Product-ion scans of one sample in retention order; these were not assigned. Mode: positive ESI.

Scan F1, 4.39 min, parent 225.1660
"mz","Abund [%]"
"109.075","100"
"162.091","68"
"103.053","56"
"177.138","50"
"105.069","45"
"223.144","42"
"97.968","38"
"108.067","36"
"111.055","32"
"120.079","30"
"121.074","28"
"135.088","24"
"117.068","23"
"178.144","21"

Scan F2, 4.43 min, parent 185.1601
"mz","Abund [%]"
"120.081","100"
"103.054","54"
"97.967","22"
"127.038","19"
"128.937","15"
"111.042","13"
"183.093","12"
"111.984","11"
"112.015","9"
"125.059","9"
"118.065","8"
"100.931","7"
"155.030","7"
"139.085","5"

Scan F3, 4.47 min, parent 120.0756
"mz","Abund [%]"
"103.053","100"
"105.043","19"
"104.056","15"
"102.047","14"
"118.064","10"
"95.050","10"
"106.050","5"
"103.080","4"

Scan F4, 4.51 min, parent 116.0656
"mz","Abund [%]"
"103.053","100"
"105.043","17"
"104.049","6"
"101.038","4"
"105.058","4"
"102.045","4"
"105.964","3"
"100.946","2"

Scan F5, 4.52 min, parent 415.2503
"mz","Abund [%]"
"120.080","100"
"166.086","52"
"162.091","31"
"208.097","18"
"121.083","8"
"167.090","5"
"190.086","4"
"163.095","4"
"149.059","2"

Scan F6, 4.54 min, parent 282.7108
"mz","Abund [%]"
"128.106","100"
"100.111","97"
"120.080","87"
"156.101","54"
"114.091","52"
"166.086","46"
"142.086","45"
"112.086","39"
"220.088","36"
"227.175","35"
"225.171","28"
"162.092","26"
"208.097","13"
"213.160","12"

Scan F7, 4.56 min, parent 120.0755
"mz","Abund [%]"
"103.053","100"
"105.044","38"
"104.056","17"
"118.064","15"
"102.045","15"
"95.049","6"
"106.043","4"
"101.039","4"
"117.056","3"

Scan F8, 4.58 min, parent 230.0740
"mz","Abund [%]"
"132.101","100"
"120.079","89"
"97.990","73"
"103.053","58"
"202.078","46"
"118.064","37"
"138.076","31"
"110.998","27"
"116.001","27"
"125.069","27"
"105.069","23"
"167.073","21"
"173.026","21"
"203.084","20"

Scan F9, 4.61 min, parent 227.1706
"mz","Abund [%]"
"120.079","100"
"97.991","65"
"103.053","54"
"202.054","19"
"110.998","17"
"132.100","16"
"109.991","15"
"117.933","14"
"125.070","13"
"116.000","12"
"134.027","12"
"211.125","12"
"202.078","11"
"203.084","11"

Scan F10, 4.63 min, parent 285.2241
"mz","Abund [%]"
"114.091","100"
"142.086","68"
"244.213","56"
"120.080","32"
"213.160","25"
"100.111","19"
"128.106","18"
"166.086","17"
"185.165","15"
"162.091","10"
"227.183","9"
"156.102","8"
"112.086","8"
"141.113","7"

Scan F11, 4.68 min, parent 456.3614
"mz","Abund [%]"
"133.085","100"
"134.027","73"
"290.083","71"
"114.090","65"
"127.038","50"
"142.086","40"
"116.071","38"
"351.938","36"
"177.112","36"
"129.102","34"
"310.128","29"
"120.079","29"
"308.095","28"
"185.163","26"

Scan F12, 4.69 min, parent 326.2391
"mz","Abund [%]"
"114.091","100"
"100.111","47"
"142.086","42"
"128.106","38"
"134.979","28"
"159.092","18"
"120.080","18"
"144.082","17"
"261.102","16"
"152.948","14"
"127.040","14"
"244.214","13"
"115.093","11"
"307.170","10"

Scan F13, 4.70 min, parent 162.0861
"mz","Abund [%]"
"103.053","100"
"120.080","87"
"117.057","32"
"95.059","31"
"115.052","24"
"130.063","22"
"142.065","14"
"152.033","14"
"123.004","14"
"118.062","13"
"128.951","12"
"134.980","11"
"97.009","10"
"105.068","10"

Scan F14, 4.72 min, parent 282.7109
"mz","Abund [%]"
"114.090","100"
"142.086","75"
"213.160","31"
"112.086","30"
"220.088","24"
"128.106","24"
"100.111","22"
"156.102","17"
"239.186","13"
"185.165","8"
"227.176","8"
"192.093","8"
"115.094","7"
"95.059","7"

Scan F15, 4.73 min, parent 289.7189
"mz","Abund [%]"
"100.111","100"
"128.106","33"
"156.102","18"
"114.091","14"
"227.176","12"
"112.086","10"
"142.086","9"
"101.115","6"
"225.171","6"
"199.181","3"
"95.060","3"
"129.109","3"
"120.079","2"

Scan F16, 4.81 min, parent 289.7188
"mz","Abund [%]"
"100.111","100"
"128.106","88"
"156.102","45"
"114.091","35"
"244.213","27"
"142.086","24"
"112.086","19"
"227.177","18"
"101.114","7"
"185.165","7"
"225.171","7"
"129.110","6"
"241.191","6"
"213.160","5"

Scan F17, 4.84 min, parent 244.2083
"mz","Abund [%]"
"159.092","100"
"146.059","69"
"132.080","66"
"130.065","58"
"118.064","53"
"188.070","49"
"142.065","32"
"170.060","29"
"144.080","25"
"115.054","23"
"117.057","17"
"143.071","14"
"120.080","9"
"160.095","8"

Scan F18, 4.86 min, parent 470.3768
"mz","Abund [%]"
"134.027","100"
"110.071","74"
"261.127","59"
"205.095","15"
"262.131","11"
"394.148","10"
"451.266","10"
"142.084","10"
"207.089","9"
"129.102","9"
"220.086","9"
"147.059","9"
"324.105","9"
"159.058","9"

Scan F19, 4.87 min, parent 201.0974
"mz","Abund [%]"
"132.080","100"
"159.092","71"
"115.054","59"
"130.065","56"
"117.057","52"
"118.063","39"
"142.064","37"
"146.059","36"
"110.070","22"
"144.079","22"
"143.072","21"
"133.083","16"
"131.069","9"
"158.084","8"

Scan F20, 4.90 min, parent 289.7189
"mz","Abund [%]"
"100.111","100"
"128.106","91"
"156.101","48"
"114.091","41"
"142.086","29"
"227.176","23"
"112.086","22"
"244.213","21"
"239.186","12"
"213.159","8"
"101.114","7"
"185.164","6"
"129.109","6"
"95.059","6"

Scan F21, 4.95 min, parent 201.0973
"mz","Abund [%]"
"110.071","100"
"146.060","72"
"155.060","65"
"98.060","46"
"132.080","45"
"115.053","42"
"95.059","41"
"109.100","38"
"154.076","30"
"130.067","27"
"169.132","25"
"159.095","25"
"124.113","24"
"111.071","21"

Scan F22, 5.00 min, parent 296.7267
"mz","Abund [%]"
"100.111","100"
"128.106","35"
"156.102","19"
"227.176","8"
"244.213","7"
"114.090","7"
"101.114","7"
"142.086","6"
"112.086","6"
"199.181","3"
"129.109","3"
"239.186","2"
"258.229","2"
"157.105","2"

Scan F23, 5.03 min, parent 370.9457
"mz","Abund [%]"
"332.249","100"
"332.752","31"
"142.086","30"
"370.948","27"
"367.283","25"
"326.244","23"
"213.158","20"
"112.086","19"
"129.102","18"
"225.170","17"
"364.944","15"
"365.281","13"
"366.950","12"
"276.710","11"

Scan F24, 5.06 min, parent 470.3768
"mz","Abund [%]"
"332.250","100"
"142.085","75"
"114.090","46"
"326.244","37"
"213.160","27"
"112.086","26"
"332.749","21"
"129.100","18"
"185.165","18"
"225.170","16"
"227.176","14"
"243.133","12"
"276.709","11"
"439.327","11"

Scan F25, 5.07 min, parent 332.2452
"mz","Abund [%]"
"142.086","100"
"114.090","80"
"326.244","46"
"112.086","37"
"213.160","33"
"225.171","25"
"185.165","17"
"196.133","15"
"220.168","13"
"227.176","9"
"327.247","8"
"143.089","8"
"95.059","8"
"255.170","7"

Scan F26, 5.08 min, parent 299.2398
"mz","Abund [%]"
"100.111","100"
"128.106","69"
"244.213","36"
"156.102","32"
"114.091","27"
"142.086","19"
"258.228","10"
"241.192","9"
"199.180","8"
"101.114","6"
"227.181","6"
"141.113","5"
"245.216","5"
"129.109","5"

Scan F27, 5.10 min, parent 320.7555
"mz","Abund [%]"
"220.168","100"
"114.091","93"
"142.086","80"
"202.191","76"
"213.160","64"
"150.129","53"
"196.133","53"
"185.164","48"
"276.710","33"
"277.212","12"
"100.111","11"
"214.163","9"
"197.137","9"
"203.195","9"

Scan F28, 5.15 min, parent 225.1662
"mz","Abund [%]"
"121.028","100"
"110.070","20"
"176.071","12"
"122.031","11"
"129.102","7"
"95.085","6"
"95.058","5"
"222.075","4"
"164.082","4"
"105.043","3"
"120.045","3"
"109.100","3"
"162.054","2"
"134.957","2"

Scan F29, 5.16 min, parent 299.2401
"mz","Abund [%]"
"100.111","100"
"128.106","85"
"156.102","49"
"258.229","37"
"114.091","15"
"227.176","14"
"112.086","10"
"142.085","10"
"101.114","7"
"241.196","7"
"239.187","7"
"129.109","6"
"185.165","6"
"157.105","5"

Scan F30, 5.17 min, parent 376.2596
"mz","Abund [%]"
"376.264","100"
"370.261","19"
"354.930","13"
"129.102","12"
"348.929","8"
"355.266","7"
"370.927","7"
"349.261","6"
"95.085","5"
"257.198","3"
"369.772","3"
"233.165","3"
"109.100","3"
"343.253","3"

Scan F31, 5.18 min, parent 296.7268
"mz","Abund [%]"
"100.111","100"
"128.106","83"
"156.102","47"
"258.229","38"
"114.091","15"
"227.175","14"
"112.086","12"
"142.086","11"
"241.198","8"
"239.187","7"
"101.114","6"
"129.109","6"
"185.165","6"
"259.231","6"

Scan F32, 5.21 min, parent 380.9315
"mz","Abund [%]"
"339.257","100"
"339.759","38"
"129.103","37"
"380.935","36"
"378.287","30"
"379.180","29"
"142.086","22"
"156.101","21"
"326.242","21"
"225.171","20"
"283.718","20"
"112.087","20"
"213.160","20"
"340.261","19"

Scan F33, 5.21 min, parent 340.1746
"mz","Abund [%]"
"142.086","100"
"114.090","94"
"112.086","64"
"128.106","54"
"156.101","50"
"100.111","44"
"213.160","44"
"326.244","39"
"225.171","39"
"227.176","26"
"210.149","23"
"185.165","22"
"95.059","13"
"269.186","9"

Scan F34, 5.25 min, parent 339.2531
"mz","Abund [%]"
"142.086","100"
"114.090","84"
"112.086","46"
"227.175","34"
"225.171","29"
"213.160","27"
"326.244","27"
"156.101","26"
"128.106","26"
"100.111","24"
"185.165","16"
"210.149","12"
"95.059","9"
"283.718","8"

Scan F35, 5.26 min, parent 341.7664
"mz","Abund [%]"
"142.086","100"
"114.090","87"
"112.086","41"
"227.175","31"
"340.259","31"
"100.111","27"
"225.171","27"
"213.160","26"
"128.106","26"
"326.244","24"
"156.101","23"
"185.165","15"
"210.149","10"
"95.059","8"

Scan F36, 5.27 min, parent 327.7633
"mz","Abund [%]"
"100.111","100"
"227.175","78"
"114.091","48"
"202.191","48"
"142.086","46"
"326.244","35"
"213.160","25"
"157.137","25"
"283.718","24"
"210.149","23"
"185.165","21"
"128.106","17"
"196.133","17"
"156.101","12"

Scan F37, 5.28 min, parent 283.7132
"mz","Abund [%]"
"220.088","100"
"129.102","48"
"192.093","38"
"183.076","28"
"205.101","18"
"221.092","17"
"203.085","13"
"235.112","13"
"257.198","9"
"95.084","8"
"204.091","6"
"109.100","5"
"193.096","5"
"191.085","5"

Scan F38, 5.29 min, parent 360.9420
"mz","Abund [%]"
"360.946","100"
"129.102","25"
"354.942","25"
"355.275","19"
"354.271","16"
"257.197","10"
"359.184","9"
"294.893","8"
"133.085","7"
"95.084","7"
"193.159","7"
"290.220","6"
"115.085","6"
"349.269","5"

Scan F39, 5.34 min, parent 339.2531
"mz","Abund [%]"
"142.086","100"
"114.090","76"
"112.086","49"
"100.111","46"
"326.244","30"
"227.175","30"
"213.160","28"
"128.106","26"
"156.101","25"
"225.171","21"
"185.165","18"
"210.149","11"
"239.187","11"
"196.133","10"

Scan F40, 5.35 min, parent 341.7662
"mz","Abund [%]"
"142.086","100"
"114.090","84"
"112.086","49"
"100.111","47"
"326.244","32"
"213.160","29"
"128.106","27"
"227.175","27"
"340.259","26"
"156.101","24"
"225.171","19"
"185.165","19"
"239.186","12"
"210.149","11"

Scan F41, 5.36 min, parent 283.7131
"mz","Abund [%]"
"220.088","100"
"129.102","58"
"192.093","39"
"221.092","18"
"205.101","17"
"235.112","15"
"203.085","13"
"257.198","9"
"193.097","7"
"95.084","7"
"204.092","7"
"183.077","6"
"130.085","5"
"191.085","5"

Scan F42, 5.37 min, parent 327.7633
"mz","Abund [%]"
"100.111","100"
"326.244","55"
"227.176","43"
"114.090","38"
"142.086","35"
"202.191","27"
"213.160","25"
"220.168","25"
"185.165","21"
"196.133","21"
"283.718","19"
"150.129","18"
"210.149","17"
"216.207","17"

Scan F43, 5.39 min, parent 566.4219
"mz","Abund [%]"
"129.102","100"
"563.405","46"
"562.903","38"
"257.198","27"
"564.903","22"
"290.084","21"
"563.901","19"
"385.292","15"
"104.052","14"
"224.201","12"
"546.913","11"
"258.201","8"
"130.103","8"
"240.170","7"

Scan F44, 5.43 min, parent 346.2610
"mz","Abund [%]"
"100.111","100"
"128.106","82"
"156.102","71"
"142.086","65"
"114.091","55"
"112.086","49"
"340.260","39"
"225.171","31"
"227.176","27"
"213.160","21"
"185.165","19"
"210.149","13"
"234.183","13"
"244.213","11"

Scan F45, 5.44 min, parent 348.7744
"mz","Abund [%]"
"100.111","100"
"128.106","85"
"142.086","73"
"156.101","70"
"114.090","63"
"112.086","51"
"340.260","36"
"225.171","30"
"227.176","28"
"213.160","22"
"185.165","18"
"210.149","15"
"244.213","13"
"234.183","12"

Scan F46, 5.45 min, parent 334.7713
"mz","Abund [%]"
"100.111","100"
"234.184","24"
"202.191","23"
"142.086","23"
"114.090","20"
"128.106","18"
"227.175","14"
"156.101","14"
"290.726","12"
"210.149","12"
"213.160","10"
"157.137","9"
"185.165","7"
"199.180","7"

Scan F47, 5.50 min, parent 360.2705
"mz","Abund [%]"
"129.102","100"
"100.111","80"
"142.086","63"
"127.038","50"
"145.050","46"
"360.274","45"
"128.106","42"
"290.726","41"
"227.176","38"
"97.028","37"
"356.274","34"
"356.941","32"
"354.274","27"
"234.184","26"

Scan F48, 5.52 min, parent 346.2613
"mz","Abund [%]"
"100.111","100"
"142.086","86"
"114.090","70"
"128.106","55"
"156.102","53"
"112.086","48"
"340.259","39"
"227.176","37"
"225.171","17"
"213.160","17"
"210.149","14"
"199.181","14"
"185.165","14"
"239.187","14"

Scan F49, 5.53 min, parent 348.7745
"mz","Abund [%]"
"100.111","100"
"142.086","80"
"114.090","70"
"128.106","55"
"156.102","49"
"112.086","45"
"340.260","35"
"227.176","34"
"213.160","17"
"210.149","14"
"239.187","14"
"185.165","14"
"225.171","13"
"199.181","12"

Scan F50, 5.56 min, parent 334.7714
"mz","Abund [%]"
"100.111","100"
"227.176","26"
"114.091","17"
"142.086","15"
"210.149","14"
"234.184","14"
"216.207","14"
"128.106","12"
"202.191","11"
"290.726","10"
"156.102","9"
"157.137","9"
"326.245","9"
"213.159","9"

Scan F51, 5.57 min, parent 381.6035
"mz","Abund [%]"
"346.266","100"
"142.086","91"
"312.228","47"
"340.260","37"
"227.176","36"
"346.767","34"
"326.243","33"
"112.086","31"
"114.091","29"
"213.160","28"
"100.111","19"
"225.171","19"
"269.702","19"
"129.101","16"

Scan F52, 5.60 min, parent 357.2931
"mz","Abund [%]"
"100.111","100"
"128.106","67"
"114.091","61"
"129.102","49"
"156.101","23"
"142.086","18"
"112.086","16"
"101.114","9"
"257.197","9"
"95.059","9"
"244.212","7"
"118.068","7"
"227.178","6"
"115.088","6"

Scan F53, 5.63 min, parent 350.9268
"mz","Abund [%]"
"100.111","100"
"156.102","68"
"128.106","44"
"112.086","38"
"142.086","38"
"241.191","34"
"225.171","29"
"227.176","25"
"340.260","19"
"114.091","18"
"199.181","17"
"297.733","17"
"244.213","9"
"224.165","9"

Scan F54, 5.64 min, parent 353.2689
"mz","Abund [%]"
"100.111","100"
"128.106","68"
"156.102","59"
"142.086","29"
"114.091","26"
"112.086","25"
"227.176","18"
"241.191","16"
"244.213","15"
"225.171","14"
"340.259","12"
"199.181","12"
"224.165","7"
"101.114","6"

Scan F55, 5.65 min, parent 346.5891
"mz","Abund [%]"
"100.111","100"
"142.086","91"
"156.102","73"
"340.260","64"
"227.176","64"
"112.086","58"
"114.091","42"
"128.106","41"
"239.187","37"
"326.244","31"
"213.160","29"
"290.726","24"
"185.165","22"
"241.191","17"

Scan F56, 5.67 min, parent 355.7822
"mz","Abund [%]"
"100.111","100"
"128.106","63"
"156.101","58"
"112.086","28"
"142.086","27"
"114.090","23"
"354.275","19"
"227.176","19"
"340.259","18"
"244.213","11"
"199.180","11"
"241.191","11"
"239.186","10"
"224.164","9"

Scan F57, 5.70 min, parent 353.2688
"mz","Abund [%]"
"100.111","100"
"128.106","61"
"156.101","60"
"112.086","33"
"142.086","32"
"114.090","26"
"340.260","20"
"227.176","18"
"239.187","17"
"241.191","12"
"199.181","11"
"224.165","9"
"234.183","8"
"185.165","7"

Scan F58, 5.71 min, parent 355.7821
"mz","Abund [%]"
"100.111","100"
"128.106","63"
"156.101","60"
"142.086","35"
"112.086","32"
"114.090","29"
"354.275","21"
"340.260","19"
"227.176","18"
"239.186","16"
"199.180","12"
"241.191","11"
"224.164","8"
"234.183","8"

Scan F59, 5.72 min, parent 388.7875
"mz","Abund [%]"
"142.086","100"
"326.244","64"
"114.090","50"
"276.710","34"
"112.086","33"
"220.168","31"
"213.160","26"
"225.171","24"
"333.252","22"
"196.133","20"
"185.165","17"
"255.171","17"
"340.259","16"
"227.175","14"

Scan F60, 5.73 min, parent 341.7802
"mz","Abund [%]"
"100.111","100"
"340.260","16"
"234.183","15"
"216.207","12"
"128.107","12"
"156.102","11"
"114.090","9"
"297.733","8"
"227.175","8"
"142.086","7"
"210.149","7"
"101.114","7"
"224.165","6"
"199.180","6"

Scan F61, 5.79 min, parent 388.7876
"mz","Abund [%]"
"142.086","100"
"326.244","63"
"114.091","45"
"276.710","39"
"112.086","32"
"333.252","30"
"220.168","30"
"225.171","27"
"213.160","25"
"340.260","20"
"196.133","18"
"227.175","18"
"185.165","16"
"255.170","16"

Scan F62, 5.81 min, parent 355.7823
"mz","Abund [%]"
"100.111","100"
"128.106","45"
"156.101","43"
"142.086","33"
"114.091","29"
"112.086","19"
"340.260","19"
"227.176","16"
"258.229","12"
"354.275","12"
"239.187","11"
"199.180","10"
"185.165","9"
"213.160","7"

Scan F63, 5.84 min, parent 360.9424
"mz","Abund [%]"
"100.111","100"
"156.102","54"
"354.275","38"
"128.106","33"
"241.191","21"
"112.086","20"
"199.180","18"
"227.176","16"
"239.187","14"
"244.213","10"
"224.164","9"
"304.741","9"
"142.086","8"
"355.278","7"

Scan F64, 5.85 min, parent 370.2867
"mz","Abund [%]"
"370.290","100"
"364.287","24"
"129.102","16"
"364.953","7"
"294.892","7"
"257.197","5"
"358.945","3"
"295.226","3"
"312.289","2"
"97.100","2"
"289.217","2"
"365.287","2"
"368.267","2"
"294.279","1"

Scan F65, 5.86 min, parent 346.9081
"mz","Abund [%]"
"100.111","100"
"241.191","32"
"304.741","31"
"216.206","22"
"156.102","16"
"224.165","14"
"305.243","12"
"227.176","10"
"129.102","9"
"142.086","8"
"199.180","7"
"340.258","7"
"128.107","7"
"294.894","7"

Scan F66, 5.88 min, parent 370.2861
"mz","Abund [%]"
"370.290","100"
"364.287","23"
"129.102","14"
"364.953","7"
"294.892","5"
"257.197","4"
"358.945","3"
"295.227","3"
"312.290","2"
"289.217","2"
"365.287","2"
"97.100","1"
"368.267","1"
"359.279","1"

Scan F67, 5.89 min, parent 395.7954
"mz","Abund [%]"
"142.086","100"
"340.260","95"
"100.111","82"
"283.717","56"
"326.244","54"
"112.086","54"
"114.090","46"
"227.175","45"
"225.171","42"
"156.101","40"
"213.160","29"
"220.168","23"
"128.106","23"
"185.165","21"

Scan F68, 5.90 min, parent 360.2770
"mz","Abund [%]"
"100.111","100"
"128.106","54"
"156.102","51"
"354.275","19"
"112.086","18"
"241.192","14"
"227.176","11"
"239.187","11"
"199.180","10"
"224.165","10"
"114.090","8"
"142.086","8"
"101.114","6"
"258.229","5"

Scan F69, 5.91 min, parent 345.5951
"mz","Abund [%]"
"100.111","100"
"241.191","31"
"216.207","27"
"304.741","24"
"305.243","12"
"224.164","12"
"156.101","10"
"128.106","10"
"101.114","9"
"227.175","9"
"164.145","6"
"228.032","6"
"129.102","5"
"199.180","4"

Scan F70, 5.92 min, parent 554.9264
"mz","Abund [%]"
"554.931","100"
"129.102","7"
"385.292","5"
"257.197","3"
"546.423","2"
"312.289","2"
"545.927","2"
"370.290","2"
"551.303","1"
"385.795","1"
"547.925","1"
"546.922","1"
"386.297","1"
"441.835","1"

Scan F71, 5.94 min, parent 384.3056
"mz","Abund [%]"
"340.260","100"
"283.718","87"
"100.111","64"
"227.175","55"
"202.191","42"
"326.244","37"
"142.086","34"
"220.168","32"
"284.219","29"
"340.762","23"
"114.091","18"
"213.160","16"
"196.133","15"
"210.149","15"

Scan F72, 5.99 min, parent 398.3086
"mz","Abund [%]"
"142.086","100"
"326.244","73"
"114.091","53"
"340.260","38"
"213.160","34"
"100.111","31"
"283.718","30"
"112.086","30"
"227.175","29"
"185.165","25"
"156.101","25"
"225.171","24"
"128.106","18"
"210.149","14"

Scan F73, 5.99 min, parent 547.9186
"mz","Abund [%]"
"547.923","100"
"129.102","7"
"539.414","4"
"378.285","4"
"538.917","3"
"312.290","3"
"257.197","3"
"133.085","2"
"144.077","2"
"166.090","2"
"378.786","2"
"539.916","2"
"385.293","2"
"177.112","1"

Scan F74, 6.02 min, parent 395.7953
"mz","Abund [%]"
"142.086","100"
"326.244","56"
"340.260","54"
"114.090","48"
"112.086","37"
"227.176","31"
"213.160","23"
"276.710","20"
"100.111","20"
"220.168","18"
"283.718","18"
"185.165","16"
"196.133","15"
"225.171","14"

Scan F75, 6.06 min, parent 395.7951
"mz","Abund [%]"
"142.086","100"
"326.244","63"
"340.260","53"
"114.090","45"
"112.086","38"
"276.710","35"
"220.168","29"
"227.175","27"
"239.186","23"
"213.160","23"
"100.111","21"
"185.165","17"
"196.133","17"
"340.761","12"

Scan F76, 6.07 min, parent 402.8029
"mz","Abund [%]"
"100.111","100"
"340.259","42"
"227.175","38"
"142.086","36"
"156.102","35"
"290.725","31"
"112.086","30"
"347.267","26"
"225.171","24"
"128.106","20"
"114.090","17"
"210.149","16"
"354.275","16"
"213.160","11"

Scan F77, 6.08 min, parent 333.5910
"mz","Abund [%]"
"327.921","100"
"328.254","55"
"129.102","45"
"171.150","44"
"260.197","32"
"321.916","30"
"147.112","30"
"322.248","23"
"199.144","22"
"321.738","20"
"213.159","20"
"185.165","16"
"130.085","15"
"330.251","13"

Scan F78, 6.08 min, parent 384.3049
"mz","Abund [%]"
"276.710","100"
"326.244","89"
"220.168","82"
"340.260","75"
"100.111","64"
"216.207","46"
"142.086","40"
"277.211","32"
"196.133","26"
"340.761","25"
"114.091","23"
"213.160","21"
"227.176","20"
"327.247","15"

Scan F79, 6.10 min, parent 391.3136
"mz","Abund [%]"
"100.111","100"
"290.726","59"
"142.086","56"
"340.260","52"
"227.176","51"
"326.244","49"
"347.268","39"
"120.080","34"
"202.191","32"
"114.091","30"
"233.165","24"
"213.160","23"
"291.227","20"
"210.149","19"

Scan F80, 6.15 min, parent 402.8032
"mz","Abund [%]"
"100.111","100"
"142.086","74"
"156.102","60"
"326.244","50"
"340.260","46"
"112.086","40"
"128.106","38"
"114.091","38"
"347.268","33"
"227.176","32"
"290.726","31"
"213.160","30"
"225.171","27"
"185.165","22"

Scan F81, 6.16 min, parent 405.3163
"mz","Abund [%]"
"100.111","100"
"142.086","77"
"156.102","58"
"326.244","48"
"340.260","44"
"114.091","43"
"112.086","40"
"128.106","37"
"227.176","33"
"347.268","30"
"213.160","29"
"290.726","25"
"185.165","22"
"225.171","21"

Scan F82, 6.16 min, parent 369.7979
"mz","Abund [%]"
"100.111","100"
"128.106","53"
"156.102","49"
"258.229","19"
"354.275","15"
"199.181","12"
"369.802","11"
"227.176","9"
"241.193","9"
"368.291","7"
"101.114","6"
"141.113","4"
"283.202","4"
"157.105","4"

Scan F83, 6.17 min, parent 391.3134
"mz","Abund [%]"
"100.111","100"
"290.726","81"
"347.268","60"
"227.176","51"
"340.260","44"
"202.191","42"
"234.183","38"
"142.086","30"
"291.227","27"
"326.244","27"
"347.769","24"
"354.275","21"
"210.149","19"
"114.091","15"

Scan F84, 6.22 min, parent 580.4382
"mz","Abund [%]"
"326.244","100"
"327.246","38"
"213.160","31"
"133.085","27"
"439.327","21"
"185.164","19"
"440.332","12"
"196.133","11"
"129.102","11"
"142.085","9"
"576.644","8"
"177.112","7"
"328.249","7"
"100.112","6"

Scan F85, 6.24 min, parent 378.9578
"mz","Abund [%]"
"378.962","100"
"372.959","14"
"129.102","13"
"373.291","10"
"376.779","5"
"294.893","4"
"257.197","4"
"295.226","3"
"377.281","2"
"95.084","2"
"367.284","2"
"364.945","2"
"338.305","2"
"109.100","1"

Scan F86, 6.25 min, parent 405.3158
"mz","Abund [%]"
"100.111","100"
"142.086","94"
"156.102","56"
"340.260","54"
"114.091","51"
"326.244","44"
"112.086","39"
"128.106","38"
"227.176","37"
"354.275","30"
"213.160","25"
"283.718","24"
"347.268","22"
"185.165","20"

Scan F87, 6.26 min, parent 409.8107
"mz","Abund [%]"
"100.111","100"
"156.101","43"
"340.259","33"
"354.275","30"
"128.106","27"
"112.086","22"
"297.733","21"
"142.086","18"
"225.171","18"
"234.183","15"
"114.091","11"
"227.176","10"
"213.160","9"
"224.164","9"

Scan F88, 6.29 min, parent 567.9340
"mz","Abund [%]"
"567.939","100"
"133.085","58"
"177.112","25"
"378.962","12"
"129.102","11"
"379.297","10"
"385.293","8"
"131.070","6"
"221.139","5"
"374.290","5"
"134.090","4"
"239.148","4"
"113.058","4"
"175.096","4"

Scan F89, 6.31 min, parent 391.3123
"mz","Abund [%]"
"100.111","100"
"283.718","82"
"227.175","66"
"326.244","58"
"347.268","51"
"216.207","40"
"284.219","26"
"142.086","25"
"210.149","24"
"347.769","22"
"340.259","21"
"156.101","17"
"128.106","14"
"114.091","13"

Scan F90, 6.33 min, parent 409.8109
"mz","Abund [%]"
"100.111","100"
"156.101","40"
"354.275","37"
"340.259","37"
"142.086","31"
"128.106","25"
"112.086","20"
"227.175","20"
"114.090","16"
"290.726","12"
"213.160","11"
"185.165","10"
"210.149","9"
"297.733","9"

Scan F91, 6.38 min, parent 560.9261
"mz","Abund [%]"
"560.931","100"
"159.092","50"
"428.834","12"
"129.102","12"
"443.229","11"
"429.336","8"
"133.085","7"
"239.139","5"
"552.424","5"
"160.094","5"
"300.171","4"
"177.111","4"
"378.284","4"
"374.291","3"

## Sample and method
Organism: Photorhabdus or Xenorhabdus
Mass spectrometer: impact
Preparation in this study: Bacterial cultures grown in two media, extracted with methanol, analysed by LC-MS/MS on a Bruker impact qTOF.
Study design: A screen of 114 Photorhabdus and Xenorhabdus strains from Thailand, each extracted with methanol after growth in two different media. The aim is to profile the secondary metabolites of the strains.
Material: bacterial culture extract
Extract: methanol
Method: Bruker impact qTOF LC-MS/MS
Dataset: PhotoXeno Thai screen
